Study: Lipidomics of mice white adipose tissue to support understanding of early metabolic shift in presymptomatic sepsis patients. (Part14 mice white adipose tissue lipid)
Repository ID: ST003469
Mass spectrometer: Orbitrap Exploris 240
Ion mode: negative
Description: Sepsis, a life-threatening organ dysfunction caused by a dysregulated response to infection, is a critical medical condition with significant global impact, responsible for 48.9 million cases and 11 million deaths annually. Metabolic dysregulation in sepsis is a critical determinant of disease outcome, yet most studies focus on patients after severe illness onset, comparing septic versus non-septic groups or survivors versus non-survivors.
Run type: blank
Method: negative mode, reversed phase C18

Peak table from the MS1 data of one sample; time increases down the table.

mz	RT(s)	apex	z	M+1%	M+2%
436.877	509	2.4e4	-	-	-
254.917	509	2.4e4	-	-	-
329.085	510	2.6e4	-	-	-
544.184	510	2.4e4	-	-	-
411.881	510	2.3e4	-	-	-
671.797	511	2.7e4	-	-	-
233.930	511	2.4e4	-	-	-
405.864	511	2.4e4	-	-	-
748.743	511	3.0e4	-	-	-
577.085	511	2.3e4	-	-	-
253.772	512	3.5e4	-	-	-
589.833	512	2.8e4	-	-	-
221.850	513	2.3e4	-	-	-
234.912	513	2.3e4	-	-	-
660.824	513	3.1e4	-	-	-
693.791	513	2.6e4	-	-	-
305.900	513	2.5e4	-	-	-
309.870	513	2.4e4	-	-	-
261.775	513	2.4e4	-	-	-
290.934	514	3.9e4	-	-	-
492.831	514	3.4e4	-	-	-
281.854	515	2.9e4	-	-	-
393.171	515	2.7e4	-	-	-
208.936	515	2.5e4	-	-	-
670.028	515	2.4e4	-	-	-
521.846	515	2.4e4	-	-	-
251.787	516	2.8e4	-	-	-
238.858	517	3.1e4	-	-	-
514.833	517	2.8e4	-	-	-
448.100	517	2.5e4	-	-	-
280.905	517	2.3e4	-	-	-
227.492	518	2.8e4	-	-	-
449.846	518	2.4e4	-	-	-
453.858	518	2.4e4	-	-	-
219.838	518	2.3e4	-	-	-
573.789	519	3.7e4	-	-	-
503.066	519	3.1e4	-	-	-
443.831	519	2.6e4	-	-	-
564.829	519	2.7e4	-	-	-
390.873	519	2.7e4	-	-	-
222.028	519	2.4e4	-	-	-
213.870	520	3.5e4	-	-	-
661.998	520	2.3e4	-	-	-
236.759	521	3.1e4	-	-	-
563.833	521	2.4e4	-	-	-
293.884	521	2.4e4	-	-	-
609.826	521	2.4e4	-	-	-
258.916	522	3.1e4	-	-	-
437.848	522	2.5e4	-	-	-
308.935	522	2.3e4	-	-	-
569.846	522	2.3e4	-	-	-
247.840	523	3.1e4	-	-	-
419.074	523	2.5e4	-	-	-
634.761	524	4.1e4	-	-	-
203.060	524	2.7e4	-	-	-
450.844	524	2.4e4	-	-	-
706.760	525	2.8e4	-	-	-
379.936	526	2.9e4	-	-	-
504.804	526	2.4e4	-	-	-
603.810	527	2.5e4	-	-	-
506.133	527	2.4e4	-	-	-
566.774	527	2.9e4	-	-	-
693.790	528	2.3e4	-	-	-
712.774	528	2.7e4	-	-	-
293.179	529	3.5e4	-	-	-
589.833	530	2.7e4	-	-	-
411.881	530	2.6e4	-	-	-
635.760	530	3.0e4	-	-	-
379.156	530	3.0e4	-	-	-
227.493	530	2.6e4	-	-	-
262.857	530	2.3e4	-	-	-
208.837	530	2.3e4	-	-	-
748.743	532	3.5e4	-	-	-
755.761	532	3.0e4	-	-	-
387.097	532	3.8e4	-	-	-
258.916	533	2.4e4	-	-	-
680.757	534	3.5e4	-	-	-
631.817	534	3.4e4	-	-	-
301.944	534	2.4e4	-	-	-
276.897	534	2.4e4	-	-	-
690.776	535	2.6e4	-	-	-
544.184	535	2.3e4	-	-	-
577.085	536	3.0e4	-	-	-
367.907	536	2.7e4	-	-	-
267.847	537	2.6e4	-	-	-
443.831	538	2.5e4	-	-	-
278.828	538	3.6e4	-	-	-
479.800	538	2.9e4	-	-	-
361.889	538	2.5e4	-	-	-
596.009	538	2.5e4	-	-	-
247.840	538	2.3e4	-	-	-
659.999	539	2.4e4	-	-	-
227.495	539	2.3e4	-	-	-
508.817	540	2.7e4	-	-	-
305.900	541	2.5e4	-	-	-
258.916	542	2.6e4	-	-	-
223.848	542	2.9e4	-	-	-
595.121	542	2.8e4	-	-	-
367.906	542	2.6e4	-	-	-
650.803	543	3.7e4	-	-	-
